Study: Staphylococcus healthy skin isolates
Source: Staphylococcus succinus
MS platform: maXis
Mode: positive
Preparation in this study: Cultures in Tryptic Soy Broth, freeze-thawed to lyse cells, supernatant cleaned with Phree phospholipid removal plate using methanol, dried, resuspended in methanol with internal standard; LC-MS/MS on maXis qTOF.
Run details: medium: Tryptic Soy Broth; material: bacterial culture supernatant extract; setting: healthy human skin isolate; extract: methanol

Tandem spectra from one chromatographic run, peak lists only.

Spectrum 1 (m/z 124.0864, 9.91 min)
83.0593:5 124.0868:100

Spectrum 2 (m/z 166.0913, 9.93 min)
120.0795:81 124.0667:60 124.0987:100 148.0817:62 148.1131:81

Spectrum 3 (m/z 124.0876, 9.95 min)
83.9368:5 89.9389:7 98.9669:5 113.9670:4 115.9645:64 116.9704:22 124.0887:100

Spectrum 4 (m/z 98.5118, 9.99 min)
84.9545:51 86.9997:71 87.9992:73 90.0589:15 90.9482:71 92.9471:48 97.0114:100
